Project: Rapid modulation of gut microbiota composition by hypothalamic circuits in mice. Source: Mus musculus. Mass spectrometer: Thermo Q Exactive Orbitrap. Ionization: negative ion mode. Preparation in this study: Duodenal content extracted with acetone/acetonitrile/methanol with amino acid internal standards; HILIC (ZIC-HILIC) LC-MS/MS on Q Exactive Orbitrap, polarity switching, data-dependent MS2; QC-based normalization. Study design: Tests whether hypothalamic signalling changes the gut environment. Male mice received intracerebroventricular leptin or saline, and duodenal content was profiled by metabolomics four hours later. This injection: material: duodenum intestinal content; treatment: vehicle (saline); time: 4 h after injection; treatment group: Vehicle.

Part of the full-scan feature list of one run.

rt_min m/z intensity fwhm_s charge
2.83 179.0031 6.7e4 23 -
2.83 298.1772 4.2e4 13 -
2.88 328.1878 8.6e5 13 1
2.88 261.0072 7.7e5 16 1
2.88 161.0457 7.6e5 20 1
2.88 215.1041 6.4e5 13 -
2.88 210.0568 5.1e5 13 -
2.88 325.1020 3.9e5 10 -
2.88 276.0547 3.2e5 13 -
2.88 336.1487 2.7e5 20 -
2.88 348.0470 2.5e5 13 -
2.88 320.1174 2.0e5 16 -
2.88 401.1820 1.9e5 19 -
2.88 509.2752 1.5e5 16 -
2.88 325.0869 1.2e5 13 -
2.88 429.1770 1.1e5 19 -
2.88 183.0052 1.0e5 20 -
2.88 96.9610 1.0e5 42 -
2.88 335.0232 9.2e4 13 -
2.88 366.0867 8.3e4 16 -
2.88 314.1721 7.5e4 13 -
2.88 85.0048 5.6e4 68 -
2.88 332.1177 5.5e4 26 -
2.88 380.1757 5.5e4 13 -
2.88 160.8431 5.4e4 29 -
2.88 156.0677 5.4e4 23 -
2.88 146.0294 5.2e4 23 -
2.88 135.0213 4.2e4 26 -
2.88 194.9895 3.4e4 29 -
2.88 173.0475 3.3e4 23 -
2.93 278.1066 4.4e5 20 -
2.93 251.0595 4.3e5 20 1
2.93 160.0529 4.2e5 16 -
2.93 182.9975 2.8e5 104 -
2.93 163.0486 2.3e5 13 -
2.93 161.0417 2.3e5 13 -
2.93 135.0325 2.1e5 62 -
2.93 234.0443 1.0e5 23 -
2.93 427.1070 9.4e4 13 -
2.93 165.0514 8.5e4 13 -
2.93 127.0162 7.6e4 92 -
2.93 90.9942 3.8e4 29 -
2.93 209.0669 3.0e4 29 -
2.99 231.0990 8.4e5 13 -
2.99 159.0310 7.9e5 13 1
2.99 183.0004 1.0e5 26 -
2.99 229.0097 7.7e4 59 -
2.99 273.1090 7.3e4 20 -
2.99 88.0045 3.4e4 33 -
3.04 193.0361 3.1e5 13 -
3.04 147.0311 1.1e5 10 -
3.04 556.2965 9.1e4 20 -
3.04 162.0571 8.0e4 26 -
3.04 479.1921 7.0e4 13 -
3.04 187.0260 4.8e4 23 -
3.04 109.0420 4.7e4 26 -
3.04 162.8403 3.9e4 29 -
3.10 183.0056 9.2e4 29 -
3.15 303.0027 1.7e5 16 -
3.15 80.9651 6.6e4 23 -
3.21 91.0014 5.1e5 23 -
3.21 91.0020 4.8e5 16 -
3.21 91.9906 1.5e5 33 -
3.21 125.0369 5.2e4 42 -
3.26 316.7391 5.6e5 10 -
3.26 224.8039 5.5e5 13 -
3.26 111.9765 5.4e5 13 -
3.26 87.0094 5.3e5 32 -
3.26 226.8018 3.5e5 13 -
3.26 624.2539 2.4e5 16 -
3.26 301.0237 1.4e5 10 -
3.26 136.9926 1.4e5 13 -
3.26 136.8929 6.2e4 23 -
3.26 375.2756 4.0e4 75 -
3.31 103.0048 7.4e5 19 -
3.31 261.0073 6.1e5 16 -
3.31 128.3213 3.3e5 13 -
3.31 124.5755 2.9e5 19 -
3.31 223.0650 2.1e5 10 -
3.31 296.9816 2.0e5 13 -
3.31 511.9640 2.0e5 13 -
3.31 134.8960 1.8e5 16 -
3.31 79.9556 1.5e5 13 -
3.31 508.3278 1.4e5 10 -
3.31 360.1491 1.3e5 10 -
3.31 265.1477 1.1e5 13 -
3.31 82.9465 9.4e4 16 -
3.31 174.0241 7.7e4 29 -
3.37 320.1174 7.4e5 13 -
3.37 275.0230 7.1e5 10 -
3.37 527.2672 6.2e5 10 -
3.37 528.2624 5.8e5 13 -
3.37 494.2579 5.7e5 13 1
3.37 194.0465 4.7e5 13 -
3.37 216.9816 4.2e5 13 -
3.37 531.2980 3.7e5 13 -
3.37 378.1596 2.9e5 13 -
3.37 529.2835 2.5e5 16 -
3.37 133.0155 2.4e5 39 -
3.37 334.1333 2.3e5 13 -
